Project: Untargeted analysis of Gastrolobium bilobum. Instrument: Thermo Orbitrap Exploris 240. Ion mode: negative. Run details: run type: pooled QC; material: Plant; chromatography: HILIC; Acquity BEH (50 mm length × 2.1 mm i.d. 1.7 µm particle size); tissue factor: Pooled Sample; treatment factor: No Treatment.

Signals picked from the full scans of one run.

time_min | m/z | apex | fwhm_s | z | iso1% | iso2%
2.22 | 360.034 | 3.9e4 | 1 | - | - | -
2.22 | 141.936 | 3.0e4 | 2 | - | - | -
2.22 | 317.055 | 4.0e5 | 1 | - | - | -
2.22 | 243.018 | 3.1e5 | 2 | - | - | -
2.22 | 168.981 | 1.5e5 | 1 | - | - | -
2.23 | 535.188 | 1.8e5 | 2 | - | - | -
2.23 | 406.120 | 1.6e5 | 1 | - | - | -
2.23 | 389.130 | 1.5e5 | 1 | - | - | -
2.23 | 379.101 | 1.4e5 | 1 | - | - | -
2.23 | 254.015 | 1.1e5 | 6 | - | - | -
2.23 | 343.125 | 9.5e4 | 2 | - | - | -
2.23 | 457.118 | 6.3e4 | 2 | - | - | -
2.23 | 165.036 | 3.6e4 | 2 | - | - | -
2.23 | 102.949 | 3.0e4 | 3 | - | - | -
2.24 | 146.966 | 2.3e5 | 2 | - | - | -
2.24 | 327.031 | 1.9e5 | 2 | - | - | -
2.24 | 248.960 | 1.4e5 | 2 | - | - | -
2.24 | 258.916 | 1.0e5 | 2 | - | - | -
2.24 | 406.105 | 9.9e4 | 2 | - | - | -
2.24 | 197.963 | 9.6e4 | 2 | - | - | -
2.24 | 180.973 | 9.5e4 | 2 | - | - | -
2.24 | 326.903 | 7.7e4 | 2 | - | - | -
2.24 | 316.948 | 7.4e4 | 2 | - | - | -
2.24 | 250.018 | 6.2e4 | 3 | - | - | -
2.24 | 129.976 | 4.7e4 | 3 | - | - | -
2.24 | 409.096 | 4.3e4 | 2 | - | - | -
2.24 | 289.040 | 4.2e4 | 2 | - | - | -
2.24 | 168.989 | 4.1e4 | 4 | - | - | -
2.24 | 365.021 | 3.5e4 | 2 | - | - | -
2.24 | 188.933 | 3.0e4 | 3 | - | - | -
2.24 | 358.969 | 3.0e4 | 2 | - | - | -
2.24 | 68.996 | 8.5e4 | 4 | - | - | -
2.24 | 240.871 | 3.1e4 | 2 | - | - | -
2.24 | 280.029 | 3.0e4 | 2 | - | - | -
2.24 | 306.076 | 2.3e5 | 1 | - | - | -
2.24 | 459.135 | 1.2e5 | 1 | - | - | -
2.24 | 305.013 | 6.9e4 | 3 | - | - | -
2.24 | 190.842 | 3.3e4 | 3 | - | - | -
2.25 | 403.047 | 1.5e5 | 1 | - | - | -
2.25 | 404.105 | 1.3e5 | 1 | - | - | -
